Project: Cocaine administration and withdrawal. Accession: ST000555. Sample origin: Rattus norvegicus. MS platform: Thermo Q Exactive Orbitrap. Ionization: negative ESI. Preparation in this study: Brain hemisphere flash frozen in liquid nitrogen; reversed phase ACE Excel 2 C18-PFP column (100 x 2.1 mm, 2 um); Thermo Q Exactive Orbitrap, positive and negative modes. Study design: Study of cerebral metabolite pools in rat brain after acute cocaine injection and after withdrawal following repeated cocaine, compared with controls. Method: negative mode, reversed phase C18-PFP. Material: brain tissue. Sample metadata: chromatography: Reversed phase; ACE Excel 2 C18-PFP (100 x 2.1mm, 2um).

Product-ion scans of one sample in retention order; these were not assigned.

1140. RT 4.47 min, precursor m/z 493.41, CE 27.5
475.26 | 100; 476.29 | 56; 373.33 | 26
448.33 | 8; 470.21 | 7; 431.20 | 6
461.37 | 5; 432.69 | 5; 374.38 | 5
315.32 | 4

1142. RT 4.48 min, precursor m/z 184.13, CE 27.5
138.98 | 100; 88.97 | 46; 141.08 | 44
164.86 | 33; 125.03 | 17; 166.07 | 16
109.19 | 15; 166.97 | 14; 97.00 | 13
152.92 | 13; 69.06 | 11; 100.97 | 10
184.41 | 9; 111.36 | 7; 167.92 | 7
124.11 | 7; 57.02 | 7; 140.13 | 7
108.16 | 5; 116.30 | 5; 152.04 | 5
96.01 | 4; 154.96 | 4

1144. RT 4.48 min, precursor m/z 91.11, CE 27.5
90.88 | 100; 71.01 | 6; 59.05 | 5
88.94 | 4

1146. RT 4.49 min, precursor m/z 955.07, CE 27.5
937.53 | 100; 933.85 | 16; 931.55 | 13
908.31 | 8; 939.96 | 7; 928.19 | 7
929.09 | 7; 642.29 | 5; 922.59 | 4

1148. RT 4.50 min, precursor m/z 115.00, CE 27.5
114.97 | 100; 70.85 | 8; 96.99 | 1

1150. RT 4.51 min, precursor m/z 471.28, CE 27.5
453.33 | 100; 454.42 | 27; 428.32 | 24
426.21 | 19; 448.39 | 14; 452.21 | 13
439.62 | 13; 195.01 | 12; 427.35 | 10
395.38 | 10; 412.73 | 7; 154.05 | 7
425.60 | 6; 409.20 | 6; 366.80 | 6

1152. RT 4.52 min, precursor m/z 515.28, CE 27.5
497.25 | 100; 498.24 | 27; 411.31 | 26
412.37 | 10; 393.38 | 5

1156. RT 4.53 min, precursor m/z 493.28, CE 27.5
475.20 | 100; 373.25 | 48; 476.41 | 27
457.41 | 12; 446.32 | 11; 374.30 | 11
449.10 | 10; 460.41 | 5; 458.14 | 5

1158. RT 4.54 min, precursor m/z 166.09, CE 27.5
149.00 | 100; 157.04 | 64; 165.96 | 44
123.00 | 42; 121.01 | 35; 150.14 | 26
157.65 | 18; 136.04 | 13; 136.98 | 12
122.01 | 9; 96.75 | 9; 139.09 | 8
151.12 | 6; 111.10 | 5; 132.81 | 5
124.63 | 4

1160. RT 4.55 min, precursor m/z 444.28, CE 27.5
426.30 | 100; 400.26 | 83; 145.95 | 48
314.24 | 30; 127.98 | 29; 315.19 | 25
401.44 | 20; 427.29 | 19; 271.21 | 16
224.99 | 16; 382.37 | 11; 425.20 | 8
181.07 | 6; 316.27 | 6; 383.29 | 5
272.19 | 5

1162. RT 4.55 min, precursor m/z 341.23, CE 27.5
223.10 | 100; 297.10 | 17; 298.16 | 16
241.20 | 4

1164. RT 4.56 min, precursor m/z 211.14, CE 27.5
154.06 | 100; 167.04 | 39

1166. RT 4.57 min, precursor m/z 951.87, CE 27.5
930.14 | 100

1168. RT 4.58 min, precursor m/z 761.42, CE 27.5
743.76 | 100; 735.10 | 7; 744.54 | 4

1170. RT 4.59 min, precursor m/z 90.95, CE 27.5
91.01 | 100; 70.91 | 7; 59.02 | 4
88.90 | 4

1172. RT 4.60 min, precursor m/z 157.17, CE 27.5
157.07 | 100; 138.92 | 1; 112.98 | 1

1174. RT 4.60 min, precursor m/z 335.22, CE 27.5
294.96 | 100; 317.22 | 19; 275.15 | 17
273.07 | 14; 290.03 | 10; 272.22 | 10
316.28 | 9; 187.05 | 7; 257.22 | 7
296.01 | 5; 291.11 | 4

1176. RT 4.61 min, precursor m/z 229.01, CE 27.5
188.87 | 100; 184.86 | 97; 211.06 | 59
183.04 | 26; 184.21 | 21; 167.14 | 11
115.03 | 9; 229.28 | 6; 212.20 | 5
166.52 | 5; 141.03 | 4; 86.94 | 4

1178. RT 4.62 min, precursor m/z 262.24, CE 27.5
180.87 | 100; 80.06 | 21; 205.18 | 8
181.90 | 8

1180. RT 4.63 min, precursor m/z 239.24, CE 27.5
221.13 | 100; 129.06 | 70; 195.16 | 14
222.17 | 6; 223.10 | 5

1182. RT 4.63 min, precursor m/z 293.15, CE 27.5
236.04 | 100; 221.14 | 35

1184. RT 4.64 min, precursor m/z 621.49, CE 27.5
535.35 | 100; 559.50 | 62; 603.52 | 50
536.41 | 33; 560.58 | 20; 604.49 | 20

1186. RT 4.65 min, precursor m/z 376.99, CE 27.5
315.13 | 100; 314.51 | 13; 358.95 | 8

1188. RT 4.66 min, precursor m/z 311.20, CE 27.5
249.25 | 100; 293.22 | 34; 250.24 | 9
294.23 | 5

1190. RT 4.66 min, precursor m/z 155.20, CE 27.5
155.25 | 100; 127.08 | 10; 137.08 | 5
111.11 | 5; 112.90 | 3; 146.18 | 2
124.64 | 1; 113.98 | 1; 71.05 | 1
57.96 | 1; 136.13 | 1; 111.94 | 1
115.05 | 1; 125.84 | 1; 123.04 | 1

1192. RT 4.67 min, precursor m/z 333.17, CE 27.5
287.21 | 100; 285.13 | 55; 288.18 | 17
286.18 | 8; 205.10 | 8; 315.17 | 5
217.19 | 4; 283.18 | 4; 203.13 | 4

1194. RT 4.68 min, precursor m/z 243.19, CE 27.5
125.01 | 100; 169.05 | 24

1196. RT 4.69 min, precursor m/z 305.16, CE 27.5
277.12 | 100; 278.06 | 18; 249.11 | 4
251.17 | 4

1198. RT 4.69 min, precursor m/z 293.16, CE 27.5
236.08 | 100; 193.08 | 63; 249.20 | 54
221.22 | 40

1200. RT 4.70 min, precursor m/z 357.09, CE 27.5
313.16 | 100; 294.99 | 68; 269.23 | 53
312.32 | 40; 314.29 | 37; 339.23 | 35
311.30 | 19; 309.21 | 13; 340.27 | 11
215.06 | 11; 279.11 | 9; 338.61 | 7
321.21 | 7; 270.05 | 7; 191.11 | 6
310.40 | 5; 227.19 | 5; 307.21 | 5
162.93 | 5; 177.24 | 5; 296.28 | 4
